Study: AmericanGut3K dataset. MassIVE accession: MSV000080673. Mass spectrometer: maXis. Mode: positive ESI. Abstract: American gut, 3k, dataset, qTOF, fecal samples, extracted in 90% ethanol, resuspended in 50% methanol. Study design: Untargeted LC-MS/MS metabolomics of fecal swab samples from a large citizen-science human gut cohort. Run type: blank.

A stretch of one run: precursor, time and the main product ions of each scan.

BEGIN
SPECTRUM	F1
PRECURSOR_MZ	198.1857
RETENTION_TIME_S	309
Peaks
'81.0676': 4
'82.0736': 3
'87.0643': 5
'95.0833': 11
'111.0819': 6
'114.0947': 6
'121.0983': 3
'123.1186': 5
'131.0026': 4
'133.9892': 4
'153.9606': 5
'156.9236': 5
'157.1210': 6
'163.1467': 11
'180.9499': 4
'181.1229': 5
'181.1609': 11
'193.0336': 5
'194.0838': 5
'195.1008': 6
'198.1872': 100
END

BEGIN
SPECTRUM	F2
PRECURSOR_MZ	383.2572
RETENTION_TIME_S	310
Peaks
'103.0374': 3
'109.0637': 4
'115.0743': 3
'119.0782': 4
'135.0455': 3
'161.0708': 4
'209.1274': 3
'214.8965': 3
'223.1193': 3
'225.1155': 3
'233.0511': 4
'255.1519': 3
'271.1225': 3
'298.1294': 3
'320.3040': 3
'345.2071': 3
'346.2531': 3
'367.2153': 3
'381.1813': 7
'381.2421': 74
'381.3312': 3
'383.2574': 100
END

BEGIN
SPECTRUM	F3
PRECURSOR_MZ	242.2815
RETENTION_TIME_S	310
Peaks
'81.0335': 6
'82.0778': 6
'85.0264': 7
'95.0127': 5
'99.1172': 7
'121.1016': 6
'123.0772': 8
'125.1349': 8
'129.0743': 7
'139.0399': 7
'167.0930': 10
'173.1025': 9
'179.1453': 9
'200.1163': 6
'207.1850': 6
'213.0175': 9
'213.0545': 8
'219.1948': 6
'225.1222': 6
'227.1326': 6
'235.0880': 7
'242.2838': 100
END

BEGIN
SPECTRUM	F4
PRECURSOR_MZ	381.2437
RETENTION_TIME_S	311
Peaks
'75.0243': 4
'77.0093': 6
'103.0425': 4
'105.0710': 4
'135.0558': 4
'153.0950': 4
'171.0641': 4
'177.1635': 4
'183.0879': 3
'225.0520': 3
'228.9760': 3
'239.1664': 3
'246.2999': 3
'251.2069': 4
'259.1959': 3
'280.6896': 5
'290.9374': 3
'326.2499': 3
'363.2267': 4
'364.2750': 3
'379.2871': 3
'381.2440': 100
END

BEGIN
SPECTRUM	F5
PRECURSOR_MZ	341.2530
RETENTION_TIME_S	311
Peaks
'77.0060': 15
'95.0179': 5
'97.0997': 6
'109.1001': 16
'111.0561': 4
'121.0977': 8
'147.0513': 5
'151.1486': 5
'155.0506': 4
'161.1030': 6
'173.0624': 4
'191.0891': 6
'231.1388': 6
'245.1486': 5
'247.2305': 6
'251.1574': 6
'285.2275': 6
'301.2158': 6
'323.2455': 13
'325.2072': 5
'325.2560': 100
'341.2572': 70
END

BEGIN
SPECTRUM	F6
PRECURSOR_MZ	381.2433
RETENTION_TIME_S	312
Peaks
'81.0688': 4
'129.0509': 2
'137.0587': 4
'144.0511': 3
'155.0867': 2
'163.0766': 3
'167.1051': 2
'175.8683': 4
'217.0040': 3
'219.9706': 3
'223.1322': 4
'242.9859': 3
'269.0310': 3
'279.7343': 3
'285.6857': 3
'289.1379': 3
'330.3042': 3
'364.2400': 3
'365.2023': 3
'379.1931': 2
'379.3171': 3
'381.2455': 100
END

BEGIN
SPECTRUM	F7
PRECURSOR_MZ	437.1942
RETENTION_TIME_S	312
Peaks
'99.0457': 9
'109.1074': 11
'123.1198': 12
'125.9674': 8
'129.0571': 12
'157.0844': 7
'183.1292': 9
'210.0488': 7
'220.0287': 9
'243.0938': 11
'303.1143': 8
'319.2027': 12
'336.2028': 13
'337.2430': 13
'341.0391': 8
'371.2202': 9
'377.1681': 8
'397.1996': 10
'401.2551': 8
'410.7153': 7
'435.3051': 7
'437.1965': 100
END

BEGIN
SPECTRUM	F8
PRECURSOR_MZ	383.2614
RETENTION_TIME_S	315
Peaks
'75.0463': 1
'77.0054': 1
'79.0541': 1
'80.9484': 1
'85.0313': 1
'95.0762': 1
'137.1351': 2
'139.1130': 1
'150.9359': 1
'211.1508': 2
'228.9874': 1
'240.1040': 2
'247.0805': 1
'263.1578': 1
'273.1867': 1
'307.9115': 2
'308.2096': 1
'363.2353': 1
'367.2723': 1
'381.2420': 46
'381.6880': 1
'383.2595': 100
END

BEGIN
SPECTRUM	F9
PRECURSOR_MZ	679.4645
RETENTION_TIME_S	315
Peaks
'131.0859': 3
'173.1296': 4
'238.2629': 3
'254.0474': 3
'267.1633': 3
'273.2197': 4
'319.2246': 4
'321.2371': 4
'335.2251': 8
'351.2169': 3
'369.2266': 4
'382.2472': 5
'383.2561': 3
'395.2202': 3
'409.2639': 3
'412.1957': 3
'421.2329': 4
'441.2176': 3
'447.4121': 3
'666.9020': 3
'677.4313': 4
'679.4595': 100
END

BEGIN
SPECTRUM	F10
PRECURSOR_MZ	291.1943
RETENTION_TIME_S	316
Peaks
'111.0744': 7
'115.0071': 8
'141.0938': 7
'151.0718': 6
'153.1255': 7
'173.1335': 6
'210.1311': 5
'221.0919': 8
'221.9272': 5
'227.2009': 6
'241.0672': 6
'245.1238': 6
'257.1903': 7
'273.1360': 8
'273.1856': 6
'275.1584': 6
'280.8656': 4
'289.1283': 5
'291.1925': 100
END

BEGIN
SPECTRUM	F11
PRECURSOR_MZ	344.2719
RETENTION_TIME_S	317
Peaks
'77.0055': 27
'81.0709': 6
'83.0869': 3
'95.0152': 16
'95.0853': 17
'97.1013': 4
'99.0836': 3
'117.0353': 4
'137.1331': 4
'189.1306': 3
'245.1581': 5
'247.2374': 4
'255.1842': 6
'287.2046': 9
'298.2263': 5
'301.2112': 4
'324.2472': 4
'325.2566': 100
'326.2553': 25
'327.2628': 5
'342.2550': 3
'344.2676': 14
END

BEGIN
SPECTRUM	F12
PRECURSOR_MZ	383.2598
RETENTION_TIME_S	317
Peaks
'111.0797': 4
'134.0954': 2
'135.1175': 2
'138.0632': 2
'165.0891': 2
'179.0686': 3
'189.0905': 2
'195.0317': 2
'232.9218': 2
'246.0332': 2
'254.1933': 2
'262.0131': 2
'263.0841': 2
'263.1994': 2
'271.0723': 2
'289.9211': 2
'363.2274': 2
'366.2479': 2
'381.1833': 2
'381.2424': 51
'381.3537': 4
'383.2598': 100
END

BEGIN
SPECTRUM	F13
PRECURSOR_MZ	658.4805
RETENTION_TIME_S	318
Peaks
'117.0914': 100
'118.0925': 19
'173.1339': 14
'175.1324': 51
'224.9561': 9
'233.1761': 29
'249.1891': 12
'255.2082': 12
'291.2204': 24
'293.2053': 10
'311.1503': 8
'330.1919': 8
'333.2027': 13
'350.2639': 9
'403.2354': 9
'495.2296': 8
'599.2308': 8
'613.0150': 9
'648.3046': 9
'655.2863': 12
'655.3287': 16
'656.3719': 8
END

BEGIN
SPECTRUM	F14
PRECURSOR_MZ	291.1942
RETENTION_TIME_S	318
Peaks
'85.0829': 3
'105.0695': 4
'123.0805': 3
'153.0047': 4
'153.1276': 3
'171.0159': 4
'184.0020': 2
'197.0564': 3
'233.1929': 3
'236.8805': 3
'240.1067': 2
'247.1768': 4
'249.1418': 2
'265.1338': 4
'289.1795': 4
'289.2847': 3
'291.1925': 100
END

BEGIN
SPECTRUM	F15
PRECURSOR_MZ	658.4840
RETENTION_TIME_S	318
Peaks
'99.0795': 20
'117.0876': 77
'118.0916': 10
'159.1208': 10
'175.1317': 100
'176.1353': 15
'191.0466': 12
'233.1735': 27
'245.1591': 10
'291.2179': 14
'309.2164': 12
'333.2084': 12
'335.2214': 19
'349.2547': 16
'355.2373': 11
'366.2409': 12
'437.8522': 11
'465.3425': 12
'484.9924': 11
'516.4467': 11
'597.3245': 11
'658.4899': 12
END

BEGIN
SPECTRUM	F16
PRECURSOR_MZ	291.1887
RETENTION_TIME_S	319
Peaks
'79.0551': 94
'94.0662': 48
'117.0340': 60
'124.0872': 48
'135.0753': 50
'147.1153': 48
'168.9131': 35
'174.0088': 50
'219.1246': 46
'227.2051': 100
'232.0315': 44
'232.0606': 69
'240.1147': 46
'248.1525': 52
'249.1487': 48
'258.8642': 33
'269.1703': 48
'272.1911': 44
'273.2085': 52
END

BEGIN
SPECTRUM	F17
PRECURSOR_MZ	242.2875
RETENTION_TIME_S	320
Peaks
'79.0536': 6
'112.0847': 6
'121.0947': 5
'139.0762': 5
'150.9741': 4
'157.0963': 6
'176.0010': 4
'189.1426': 4
'198.1946': 5
'209.1227': 5
'210.1353': 9
'218.1265': 11
'220.0255': 4
'223.1792': 6
'225.1857': 7
'237.0907': 4
'242.2838': 100
END

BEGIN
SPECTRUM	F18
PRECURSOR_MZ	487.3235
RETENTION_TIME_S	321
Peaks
'142.9397': 11
'144.0640': 6
'147.0820': 6
'149.0592': 8
'173.1271': 6
'185.1367': 7
'194.9974': 7
'213.1323': 6
'233.1589': 5
'235.1660': 6
'311.2262': 6
'332.1092': 5
'335.1542': 8
'341.7524': 6
'370.2048': 6
'406.2537': 7
'443.0126': 6
'462.8418': 7
'483.1595': 9
'485.2633': 6
'485.4336': 6
'487.3280': 100
END

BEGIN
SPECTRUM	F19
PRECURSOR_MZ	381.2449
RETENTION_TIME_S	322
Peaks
'101.0604': 3
'121.1042': 3
'132.9603': 2
'161.1239': 2
'166.9953': 3
'173.0577': 2
'179.1212': 3
'185.1337': 3
'201.1857': 3
'207.1407': 2
'257.1909': 3
'290.1241': 2
'298.7664': 2
'350.2529': 3
'363.2330': 2
'363.3141': 6
'364.2257': 2
'364.2746': 2
'367.2649': 3
'370.2433': 3
'379.3279': 3
'381.2441': 100
END

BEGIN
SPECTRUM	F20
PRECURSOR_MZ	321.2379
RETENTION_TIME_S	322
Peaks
'95.0866': 6
'129.0378': 4
'150.9736': 4
'173.1333': 3
'181.0502': 5
'203.0975': 6
'208.0711': 5
'215.1067': 4
'216.1075': 6
'219.0853': 4
'220.1738': 5
'222.1508': 4
'235.0885': 4
'235.1336': 3
'287.1968': 5
'287.2269': 4
'293.1427': 4
'303.1844': 4
'304.2311': 3
'319.2267': 43
'321.2384': 100
END

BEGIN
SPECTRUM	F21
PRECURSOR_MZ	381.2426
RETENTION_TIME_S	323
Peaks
'81.0689': 2
'128.9837': 3
'136.0098': 3
'145.0685': 2
'181.1219': 3
'191.1418': 2
'195.1201': 2
'209.1535': 2
'225.1785': 2
'234.1701': 3
'261.1644': 2
'289.1723': 2
'291.1967': 2
'295.1318': 2
'327.2825': 2
'331.2224': 2
'345.2788': 2
'350.9893': 2
'363.2365': 2
'372.7118': 2
'379.2292': 5
'381.2449': 100
END

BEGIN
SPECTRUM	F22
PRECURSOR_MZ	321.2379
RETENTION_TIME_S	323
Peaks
'81.0709': 8
'89.0576': 6
'116.0509': 5
'135.0842': 7
'135.1051': 6
'191.1458': 6
'203.0911': 11
'205.8804': 7
'207.0677': 8
'224.1127': 6
'235.1647': 6
'247.0494': 5
'263.2051': 5
'265.2684': 6
'277.1782': 7
'278.2515': 6
'283.2798': 6
'297.0728': 6
'319.1663': 6
'319.2232': 100
'319.6933': 7
'321.2421': 89
END

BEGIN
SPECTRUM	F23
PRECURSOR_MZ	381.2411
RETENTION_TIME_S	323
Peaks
'109.0967': 3
'147.1136': 4
'169.1046': 2
'183.1358': 2
'201.1259': 2
'211.1720': 2
'222.0923': 2
'247.2354': 2
'248.2435': 2
'259.1606': 2
'293.1395': 2
'307.0708': 2
'318.2804': 2
'321.2337': 2
'339.1894': 2
'346.9904': 2
'371.2258': 3
'371.3398': 2
'379.1837': 2
'379.2248': 4
'379.2746': 3
'381.2426': 100
END

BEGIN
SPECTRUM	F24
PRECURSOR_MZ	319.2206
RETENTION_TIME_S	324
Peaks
'85.1037': 5
'123.0793': 3
'133.0847': 9
'137.0061': 7
'192.0586': 6
'200.8568': 7
'206.0587': 7
'220.1197': 7
'235.2416': 5
'263.1887': 3
'263.8723': 4
'273.8719': 10
'279.0795': 4
'282.2788': 5
'317.0761': 5
'317.2874': 6
'319.2249': 100
END

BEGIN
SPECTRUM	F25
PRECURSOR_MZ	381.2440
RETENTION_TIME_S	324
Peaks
'115.9640': 2
'121.0981': 2
'172.0906': 3
'183.1115': 2
'191.1150': 2
'205.1251': 2
'239.0887': 2
'279.1610': 2
'291.1863': 4
'300.8829': 2
'307.1944': 2
'331.1909': 2
'341.1056': 2
'346.2801': 2
'354.1987': 2
'355.9413': 2
'363.2301': 4
'363.7543': 3
'364.3191': 2
'365.2415': 2
'369.0169': 2
'381.2443': 100
END

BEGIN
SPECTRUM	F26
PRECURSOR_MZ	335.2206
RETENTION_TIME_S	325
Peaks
'125.0249': 1
'151.0747': 1
'153.0506': 1
'168.9493': 1
'174.8263': 1
'193.1125': 1
'209.0747': 1
'217.1421': 1
'221.1151': 2
'221.1797': 1
'222.1653': 1
'247.0676': 1
'263.0609': 3
'277.1829': 1
'279.7408': 1
'280.2269': 1
'313.2189': 1
'333.1613': 1
'333.2027': 18
'333.2512': 1
'333.3091': 1
'335.2180': 100
END

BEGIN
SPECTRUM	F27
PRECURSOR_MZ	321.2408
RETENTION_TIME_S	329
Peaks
'87.0058': 3
'121.1005': 2
'133.0997': 2
'140.1383': 2
'150.9686': 2
'166.0599': 1
'166.9362': 2
'169.0390': 2
'171.1506': 2
'187.1103': 1
'195.1778': 1
'224.0161': 1
'228.2042': 2
'238.1578': 2
'263.1996': 3
'273.1746': 2
'274.1906': 1
'291.2224': 3
'294.1060': 1
'297.7095': 2
'319.2233': 29
'321.2392': 100
END

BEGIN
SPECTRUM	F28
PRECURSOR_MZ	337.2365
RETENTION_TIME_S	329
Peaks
'93.0245': 4
'125.0214': 6
'145.0327': 4
'153.0540': 4
'165.0950': 3
'167.0654': 6
'175.1950': 4
'179.1032': 3
'212.0769': 3
'221.0749': 3
'221.1123': 3
'221.1419': 3
'254.9813': 3
'263.1590': 4
'276.1215': 3
'277.1859': 4
'279.1929': 3
'307.0207': 3
'319.2209': 6
'319.3012': 3
'335.2160': 18
'337.2339': 100
END

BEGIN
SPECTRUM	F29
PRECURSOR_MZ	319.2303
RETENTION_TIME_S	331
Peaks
'85.0997': 52
'86.1038': 76
'89.0595': 57
'95.0842': 50
'113.0618': 64
'130.9992': 52
'139.0702': 64
'153.1376': 48
'155.0144': 57
'167.1292': 60
'195.1013': 45
'205.1389': 50
'209.0932': 55
'211.1513': 67
'217.1873': 69
'231.0990': 67
'239.2396': 60
'246.2290': 43
'273.0754': 52
'279.0912': 45
'302.2138': 55
'317.2064': 100
END

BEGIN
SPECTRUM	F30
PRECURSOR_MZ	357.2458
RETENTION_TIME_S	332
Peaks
'77.0067': 31
'95.0157': 21
'95.0844': 12
'97.0465': 10
'97.0984': 17
'127.0767': 11
'143.0534': 12
'203.1122': 15
'211.1098': 13
'247.2476': 15
'253.9560': 11
'297.1947': 10
'321.2350': 11
'323.2408': 66
'331.9473': 10
'333.1573': 17
'333.3019': 13
'339.2318': 37
'340.2419': 19
'341.2517': 100
'348.2728': 13
'355.2474': 10
END

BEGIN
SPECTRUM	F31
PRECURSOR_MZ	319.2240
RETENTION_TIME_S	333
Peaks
'83.0828': 3
'89.0591': 3
'91.0517': 3
'107.0841': 3
'113.0933': 3
'115.0346': 3
'127.1124': 4
'149.1341': 4
'169.0618': 4
'183.9975': 3
'193.0842': 5
'210.9981': 2
'229.0176': 3
'231.0844': 4
'231.2144': 3
'241.1563': 4
'249.8719': 3
'261.0807': 3
'261.1446': 4
'263.2521': 5
'317.2110': 6
'319.2262': 100
END

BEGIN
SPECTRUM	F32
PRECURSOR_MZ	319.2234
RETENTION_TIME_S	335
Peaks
'89.0597': 4
'95.0864': 7
'115.9995': 4
'147.1053': 3
'151.0920': 4
'163.1318': 3
'177.1227': 3
'179.1444': 3
'194.0962': 3
'246.2288': 2
'261.1439': 3
'266.0417': 3
'272.1856': 5
'281.2664': 3
'299.9428': 3
'301.2442': 2
'301.2997': 3
'317.2150': 4
'317.2921': 2
'319.2251': 100
END

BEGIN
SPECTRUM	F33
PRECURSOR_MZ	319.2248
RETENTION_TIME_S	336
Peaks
'95.0862': 3
'109.1027': 2
'117.0675': 3
'137.0801': 3
'144.9838': 3
'151.0963': 4
'163.1506': 2
'165.1656': 3
'171.1388': 2
'191.1044': 4
'193.2009': 3
'201.1794': 3
'230.1951': 2
'241.1853': 4
'245.0816': 2
'248.1169': 3
'254.2492': 4
'275.1341': 3
'302.2605': 2
'317.0953': 2
'317.2089': 4
'319.2236': 100
END

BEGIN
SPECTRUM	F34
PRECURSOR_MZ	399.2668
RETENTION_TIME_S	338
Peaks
'125.0211': 100
'145.0537': 28
'153.0464': 27
'213.0552': 44
'228.0993': 28
'232.9340': 27
'243.0923': 26
'255.1405': 42
'269.1178': 37
'283.1702': 25
'287.1551': 45
'299.1568': 49
'311.2022': 86
'313.1943': 26
'321.3274': 48
'341.1831': 25
'366.9944': 30
'379.3139': 33
'380.3211': 50
'390.2307': 24
'397.2365': 89
'397.3202': 88
END

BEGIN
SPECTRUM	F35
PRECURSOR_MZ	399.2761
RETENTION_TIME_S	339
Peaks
'121.1082': 16
'125.0202': 37
'143.0133': 19
'155.0494': 22
'168.0689': 17
'183.1122': 17
'196.0890': 17
'199.0768': 23
'228.1127': 18
'235.1700': 18
'283.1610': 32
'292.2292': 20
'297.1907': 26
'311.1190': 20
'311.1997': 32
'377.0063': 30
'379.3097': 100
'380.3164': 25
'381.2457': 18
'397.2286': 49
'397.3154': 37
'397.3462': 23
END

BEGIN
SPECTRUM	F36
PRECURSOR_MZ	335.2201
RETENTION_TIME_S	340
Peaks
'85.0997': 6
'90.0653': 5
'115.0728': 6
'122.0359': 6
'122.0720': 8
'125.0271': 13
'145.0962': 8
'146.0636': 7
'195.1202': 14
'207.1359': 15
'221.0912': 7
'249.1477': 10
'256.9837': 7
'270.2790': 6
'277.1571': 6
'285.1526': 6
'308.9823': 5
'325.7654': 7
'333.1334': 12
'333.2028': 100
'333.2531': 9
'335.2223': 58
END

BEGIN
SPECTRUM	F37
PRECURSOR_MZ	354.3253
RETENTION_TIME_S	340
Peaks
'75.0243': 9
'77.0042': 11
'85.0647': 13
'93.0314': 9
'95.0140': 12
'115.0552': 10
'117.0789': 13
'123.1149': 15
'131.0895': 19
'135.0869': 10
'147.0816': 15
'166.0793': 10
'169.0704': 11
'195.1212': 12
'251.2764': 10
'286.2629': 10
'295.2875': 13
'313.2960': 15
'331.3009': 100
'332.3104': 14
'339.2379': 17
'352.2097': 9
END

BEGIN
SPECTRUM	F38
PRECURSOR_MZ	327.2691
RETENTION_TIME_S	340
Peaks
'77.0055': 25
'81.0376': 9
'95.0161': 16
'100.0641': 7
'105.0713': 13
'136.1219': 6
'143.0888': 6
'147.1154': 6
'159.0795': 10
'166.9462': 8
'167.1086': 6
'171.0824': 7
'181.1620': 7
'247.0538': 6
'255.1982': 8
'293.2103': 21
'302.9068': 6
'310.2715': 7
'311.2261': 10
'325.2431': 12
'325.2636': 16
'327.2714': 100
END

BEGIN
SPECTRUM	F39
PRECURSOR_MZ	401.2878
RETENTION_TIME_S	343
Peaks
'96.0890': 7
'109.0986': 8
'125.0214': 16
'135.0063': 7
'136.0506': 6
'151.9791': 5
'161.9570': 7
'254.2376': 6
'255.1779': 6
'270.1644': 7
'277.2159': 6
'282.3483': 6
'283.1753': 13
'285.1750': 6
'311.1911': 5
'315.2457': 7
'329.1895': 5
'356.2322': 5
'364.1994': 6
'384.2962': 6
'399.2537': 30
'401.2906': 100
END

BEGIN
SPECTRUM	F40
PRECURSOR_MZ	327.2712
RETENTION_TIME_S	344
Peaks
'77.0054': 92
'78.0028': 8
'83.0834': 15
'86.0330': 8
'89.0562': 8
'95.0159': 34
'95.0444': 9
'97.0897': 8
'109.1015': 16
'111.1136': 16
'151.1490': 8
'157.0990': 9
'173.0893': 8
'179.1437': 15
'184.0666': 8
'184.1160': 8
'233.1889': 8
'249.2178': 9
'249.2576': 8
'305.2162': 9
'311.2067': 8
'327.2728': 100
END

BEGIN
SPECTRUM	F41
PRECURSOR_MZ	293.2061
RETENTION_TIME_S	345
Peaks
'85.1036': 4
'95.0473': 2
'95.0840': 5
'171.1401': 3
'179.1301': 2
'179.1461': 3
'185.1330': 2
'201.1666': 4
'203.1179': 6
'219.1728': 3
'259.1589': 5
'267.8406': 3
'269.1097': 4
'276.2059': 2
'277.2096': 5
'288.3437': 4
'290.0170': 2
'290.9468': 3
'291.1942': 22
'293.2091': 100
END

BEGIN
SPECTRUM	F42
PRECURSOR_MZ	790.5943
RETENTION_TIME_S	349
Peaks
'113.1311': 13
'117.0920': 12
'131.0859': 12
'256.2233': 17
'381.2398': 13
'394.6725': 14
'394.9321': 14
'400.2530': 12
'401.2573': 14
'406.2323': 13
'411.2965': 20
'417.2036': 12
'502.3023': 14
'561.3218': 16
'655.3704': 13
'657.5249': 13
'694.3539': 14
'729.9509': 14
'741.3612': 15
'783.1744': 12
'787.2586': 17
'790.5941': 100
END

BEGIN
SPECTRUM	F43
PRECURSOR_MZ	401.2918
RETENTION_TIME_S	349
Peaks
'95.0502': 4
'96.0059': 3
'114.0111': 3
'125.0209': 4
'127.0096': 3
'133.0644': 3
'143.0116': 4
'199.0766': 4
'213.1057': 3
'214.1194': 4
'217.0817': 2
'229.1055': 3
'238.9307': 2
'284.1451': 3
'289.1403': 3
'295.1532': 3
'299.1559': 3
'313.1646': 2
'335.0763': 3
'346.9958': 3
'399.2493': 17
'401.2897': 100
END

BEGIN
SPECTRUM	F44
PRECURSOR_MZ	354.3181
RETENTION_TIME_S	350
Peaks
'77.0067': 8
'94.9471': 7
'99.0627': 16
'117.0748': 19
'124.0820': 8
'131.0889': 13
'171.0207': 9
'179.1001': 8
'201.0301': 8
'221.1167': 8
'225.1089': 7
'249.1110': 7
'278.1973': 10
'313.2946': 16
'314.2872': 9
'321.2184': 8
'331.3008': 100
'332.3074': 29
'333.3113': 24
'349.3050': 9
'352.2121': 10
'354.3136': 56
END

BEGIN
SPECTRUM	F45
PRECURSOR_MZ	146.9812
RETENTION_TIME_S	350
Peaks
'122.9422': 3
'123.9647': 100
'133.9603': 17
'146.9805': 33
END

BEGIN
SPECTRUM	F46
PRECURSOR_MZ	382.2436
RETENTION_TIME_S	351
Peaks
'81.0714': 8
'89.1072': 7
'111.0424': 6
'144.9765': 9
'163.1104': 8
'181.9978': 7
'182.0627': 6
'188.0458': 14
'209.0843': 6
'239.1526': 7
'266.0662': 7
'268.1397': 6
'331.1261': 7
'337.2687': 7
'351.2943': 7
'361.3730': 12
'362.2185': 7
'365.2388': 7
'366.1714': 8
'380.1119': 6
'380.2452': 7
'382.2486': 100
END

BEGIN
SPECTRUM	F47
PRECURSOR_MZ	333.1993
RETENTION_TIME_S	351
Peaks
'81.0676': 11
'89.0562': 11
'95.0477': 13
'113.0956': 11
'121.0601': 12
'121.1030': 11
'123.1154': 12
'127.1175': 11
'139.0390': 9
'142.0612': 10
'143.0652': 10
'149.0583': 11
'165.0510': 16
'185.1548': 9
'209.1910': 12
'228.1971': 12
'249.1388': 10
'262.9379': 9
'279.2300': 17
'309.2136': 9
'331.1661': 11
'333.2038': 100
END

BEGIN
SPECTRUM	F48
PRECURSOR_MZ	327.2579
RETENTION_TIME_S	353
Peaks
'77.0051': 85
'95.0154': 100
'95.0836': 27
'96.0135': 16
'98.9880': 11
'113.0273': 26
'117.0411': 13
'124.1234': 10
'133.0971': 12
'136.1233': 13
'137.1294': 12
'145.0615': 15
'159.0878': 15
'193.1919': 10
'199.0711': 16
'249.2530': 10
'260.1646': 10
'293.1310': 10
'294.2505': 14
'307.2401': 13
'309.2580': 14
'325.2436': 12
END

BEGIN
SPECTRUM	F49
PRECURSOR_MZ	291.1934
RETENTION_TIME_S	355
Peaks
'79.0545': 4
'109.0994': 4
'121.0134': 3
'149.0275': 5
'176.0970': 5
'179.1476': 6
'183.0348': 5
'189.0574': 4
'222.0955': 4
'239.1110': 4
'249.2478': 4
'255.2272': 3
'275.1870': 5
'289.1804': 5
'291.1937': 100
END

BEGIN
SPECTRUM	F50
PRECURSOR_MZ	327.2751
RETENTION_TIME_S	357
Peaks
'77.0047': 100
'81.0329': 16
'85.1050': 22
'95.0148': 87
'98.9811': 16
'99.0444': 20
'113.0242': 25
'123.1138': 17
'127.1491': 17
'131.0533': 24
'135.0814': 18
'139.1393': 19
'155.0207': 17
'155.0935': 17
'171.0136': 25
'179.1792': 23
'249.1912': 22
'293.2106': 34
'309.2589': 40
'310.2690': 48
'315.2315': 22
'325.2508': 25
END

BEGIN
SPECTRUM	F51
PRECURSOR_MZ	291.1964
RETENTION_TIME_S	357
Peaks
'137.0082': 59
'224.1141': 100
'233.1177': 59
'235.0907': 54
'251.2040': 65
'275.1030': 89
END

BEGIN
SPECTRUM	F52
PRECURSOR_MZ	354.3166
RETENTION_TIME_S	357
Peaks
'75.0278': 6
'76.0271': 5
'77.0051': 7
'78.9981': 4
'83.0852': 5
'93.0379': 4
'95.0142': 5
'96.0226': 5
'117.0721': 13
'121.0725': 4
'125.0760': 4
'131.0881': 15
'147.0842': 5
'255.1349': 4
'311.2213': 4
'313.2913': 36
'331.3030': 100
'332.3073': 34
'343.7253': 6
'349.3195': 5
'352.2165': 5
'354.3186': 46
END

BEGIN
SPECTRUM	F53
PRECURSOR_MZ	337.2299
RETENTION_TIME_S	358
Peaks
'123.0438': 23
'125.0203': 83
'137.0536': 33
'139.0361': 27
'151.0830': 26
'153.0515': 21
'165.0860': 40
'179.0651': 43
'181.0856': 37
'193.1210': 33
'195.0986': 31
'208.1440': 27
'221.1109': 26
'221.1540': 30
'235.1266': 20
'235.1695': 59
'237.1460': 38
'249.1838': 100
'251.1613': 19
'278.2171': 24
'301.2491': 18
'335.2215': 81
END

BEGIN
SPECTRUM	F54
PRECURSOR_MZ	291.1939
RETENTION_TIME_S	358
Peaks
'97.0660': 3
'97.1024': 3
'107.0740': 6
'137.0113': 3
'148.1290': 3
'151.0949': 4
'169.0968': 3
'171.0121': 7
'186.1926': 3
'191.1102': 4
'223.0455': 3
'224.1173': 2
'227.2004': 2
'231.1145': 2
'252.1211': 2
'259.8544': 4
'291.1906': 100
END

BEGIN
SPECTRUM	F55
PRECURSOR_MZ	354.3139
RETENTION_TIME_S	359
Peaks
'75.0245': 7
'77.0038': 4
'79.0205': 11
'95.0168': 11
'112.0646': 6
'113.9640': 4
'117.0669': 7
'121.0853': 4
'127.0912': 6
'131.0865': 14
'143.0856': 4
'145.1040': 4
'211.1058': 4
'263.2340': 5
'267.1907': 5
'295.2862': 5
'310.1805': 5
'313.2943': 19
'331.3012': 100
'332.3054': 18
'337.2159': 5
'352.3007': 9
END

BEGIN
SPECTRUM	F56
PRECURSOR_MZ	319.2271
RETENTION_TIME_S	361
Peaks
'89.0582': 4
'93.0378': 1
'105.0693': 4
'123.1175': 2
'136.1772': 2
'137.1315': 1
'141.0888': 2
'151.0954': 2
'161.0704': 2
'165.1267': 3
'185.0311': 2
'202.0961': 2
'205.0384': 1
'221.1508': 2
'231.0578': 2
'239.2382': 2
'256.2818': 2
'270.2912': 3
'271.2053': 2
'301.2881': 1
'317.2816': 2
'319.2232': 100
END

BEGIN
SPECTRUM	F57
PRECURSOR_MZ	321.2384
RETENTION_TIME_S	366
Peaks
'137.0590': 2
'179.1060': 1
'319.2254': 51
'321.2394': 100
END

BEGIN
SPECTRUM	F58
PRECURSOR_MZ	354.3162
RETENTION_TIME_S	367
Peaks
'77.0063': 10
'81.0719': 5
'95.0162': 16
'99.0612': 6
'117.0717': 10
'121.0682': 5
'131.0872': 16
'147.0870': 7
'149.1026': 4
'161.0998': 4
'191.0882': 3
'313.2914': 29
'314.2962': 5
'315.2884': 4
'331.3025': 100
'332.3031': 14
'333.3011': 6
'339.2201': 4
'349.3193': 6
'350.3119': 5
'352.2198': 5
'354.3165': 52
END

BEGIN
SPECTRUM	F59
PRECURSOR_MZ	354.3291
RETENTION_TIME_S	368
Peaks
'75.0260': 20
'77.0071': 13
'93.0362': 5
'95.0371': 7
'95.0907': 5
'99.0647': 6
'101.0427': 9
'113.0794': 10
'117.0757': 10
'131.0890': 5
'147.0838': 11
'167.0350': 4
'177.1635': 5
'267.1928': 6
'313.2865': 17
'331.3022': 100
'332.3035': 20
'333.3071': 7
'339.2365': 5
'349.3130': 11
'350.3339': 5
'352.2352': 5
END

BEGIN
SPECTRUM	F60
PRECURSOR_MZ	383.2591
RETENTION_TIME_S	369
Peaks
'162.9647': 6
'183.1762': 11
'212.1275': 9
'213.0555': 6
'218.1805': 6
'227.1980': 6
'243.2099': 8
'259.2448': 5
'287.2434': 11
'337.0443': 10
'343.1707': 6
'344.7745': 8
'347.2571': 6
'363.2245': 5
'365.2662': 16
'374.2852': 6
'380.2356': 5
'381.1703': 7
'381.1995': 6
'381.2416': 64
'381.3319': 35
'383.2570': 100
END

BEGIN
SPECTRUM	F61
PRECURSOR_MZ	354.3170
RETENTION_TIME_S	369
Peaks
'75.0262': 8
'77.0036': 21
'85.1004': 5
'95.0169': 14
'99.0642': 6
'109.0503': 6
'113.0293': 5
'117.0734': 18
'131.0885': 22
'147.0836': 10
'149.1032': 5
'167.1856': 5
'296.2903': 7
'313.2911': 26
'314.2971': 12
'319.3002': 5
'331.3047': 100
'332.3036': 36
'333.3140': 6
'339.1773': 5
'349.3195': 13
'354.3173': 54
END

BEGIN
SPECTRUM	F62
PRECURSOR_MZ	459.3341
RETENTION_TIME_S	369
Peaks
'77.0058': 5
'93.0767': 7
'99.1164': 6
'104.1033': 9
'147.0831': 4
'153.0148': 7
'175.9751': 6
'187.0607': 4
'194.9343': 6
'223.0879': 6
'291.0604': 12
'301.1797': 4
'321.2333': 4
'344.1169': 5
'363.2907': 4
'377.3777': 5
'380.1929': 5
'383.2555': 5
'426.3041': 6
'439.1107': 5
'456.3391': 6
'459.3320': 100
END

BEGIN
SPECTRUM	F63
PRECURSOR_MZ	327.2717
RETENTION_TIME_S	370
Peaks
'77.0049': 50
'78.0048': 6
'93.0710': 4
'95.0162': 24
'96.0173': 3
'96.0918': 4
'97.1002': 3
'133.0995': 4
'143.0588': 4
'152.9980': 5
'165.0921': 3
'171.1249': 3
'193.1935': 3
'203.1467': 3
'228.1895': 3
'249.2619': 5
'263.2114': 5
'268.3059': 3
'309.2648': 9
'310.2519': 4
'325.2733': 12
'327.2705': 100
END
